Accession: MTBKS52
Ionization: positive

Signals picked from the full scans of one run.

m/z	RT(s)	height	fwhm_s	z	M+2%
284.910	853	2.2e1	4	-	-
542.190	853	5.1e0	4	-	-
165.992	854	1.6e1	10	-	-
550.540	854	6.1e0	5	-	-
311.264	854	2.3e1	5	-	-
145.959	855	2.4e1	4	-	-
271.098	855	1.3e1	5	-	-
113.971	855	1.9e1	4	-	-
138.980	856	1.3e1	4	-	-
117.964	856	1.1e1	4	-	-
480.456	856	8.1e0	10	-	-
715.196	856	7.5e0	3	-	-
505.254	856	1.8e1	7	-	-
438.394	856	1.2e1	4	-	-
140.961	856	9.1e0	5	-	-
703.564	856	3.0e0	3	-	-
614.484	857	1.3e1	5	-	-
527.442	857	5.1e0	4	-	-
158.963	857	2.1e1	4	-	-
100.961	858	1.0e1	5	-	-
571.447	858	5.1e0	5	-	-
101.511	858	1.3e1	4	-	-
256.916	859	1.3e1	6	-	-
207.020	859	3.0e0	3	-	-
539.206	859	2.8e1	6	-	-
115.970	859	2.2e1	5	-	-
286.906	859	1.7e1	5	-	-
644.612	859	3.0e0	4	-	-
223.991	860	3.1e1	11	-	-
270.097	860	2.3e1	5	-	-
224.992	860	1.1e1	5	-	-
101.075	860	1.9e1	8	-	-
658.507	860	7.1e0	3	-	-
102.132	860	7.1e0	5	-	-
443.336	861	1.4e1	5	-	-
526.430	861	1.1e1	2	-	-
590.551	861	6.1e0	5	-	-
145.958	862	2.7e1	6	-	-
161.983	862	4.1e0	6	-	-
506.248	863	8.1e0	4	-	-
313.919	863	7.1e0	4	-	-
598.541	863	4.1e0	5	-	-
284.918	864	3.0e1	2	-	-
505.250	864	2.9e1	4	-	-
245.885	864	2.8e1	4	-	-
539.185	864	2.4e1	4	-	-
114.017	864	1.1e1	8	-	-
101.013	864	7.1e0	3	-	-
147.946	865	4.1e0	6	-	-
100.010	866	1.4e1	3	-	-
108.959	866	5.1e0	4	-	-
142.991	867	1.8e1	7	-	-
102.131	867	1.1e1	4	-	-
182.191	867	7.1e0	4	-	-
408.362	867	5.1e0	5	-	-
115.966	867	2.4e1	17	-	-
101.008	867	1.1e1	5	-	-
616.594	867	6.1e0	6	-	-
101.072	868	2.3e1	15	-	-
140.465	868	3.0e0	4	-	-
179.071	869	4.1e0	5	-	-
448.255	869	1.5e1	3	-	-
145.961	870	2.9e1	3	-	-
141.959	870	2.5e1	6	-	-
125.968	870	1.1e1	6	-	-
165.990	870	1.9e1	5	-	-
101.969	870	9.1e0	6	-	-
422.386	870	7.4e0	4	-	-
543.202	870	5.1e0	4	-	-
141.988	871	3.6e1	15	-	-
492.461	871	8.3e0	6	-	-
245.886	872	2.6e1	5	-	-
562.546	872	1.0e1	4	-	-
241.888	872	2.3e1	6	-	-
186.983	873	3.4e1	5	-	-
539.197	873	2.6e1	3	-	-
183.972	873	8.1e0	4	-	-
223.991	874	3.2e1	5	-	-
467.280	874	1.5e1	4	-	-
102.127	874	1.4e1	6	-	-
138.979	874	9.1e0	6	-	-
179.002	874	5.1e0	3	-	-
245.882	874	2.6e1	5	-	-
187.983	874	6.1e0	4	-	-
110.022	875	1.5e1	2	-	-
158.959	875	1.2e1	7	-	-
246.889	875	6.1e0	4	-	-
505.256	875	2.4e1	6	-	-
311.262	875	2.2e1	4	-	-
313.912	875	1.0e1	6	-	-
580.206	875	6.1e0	3	-	-
541.200	876	2.3e1	8	-	-
522.503	876	6.1e0	5	-	-
257.268	876	4.1e0	4	-	-
142.994	876	2.0e1	3	-	-
453.805	876	1.3e1	5	-	-
684.607	876	3.0e0	5	-	-
284.918	878	3.5e1	13	-	-
312.269	878	7.2e0	4	-	-
165.992	879	2.0e1	8	-	-
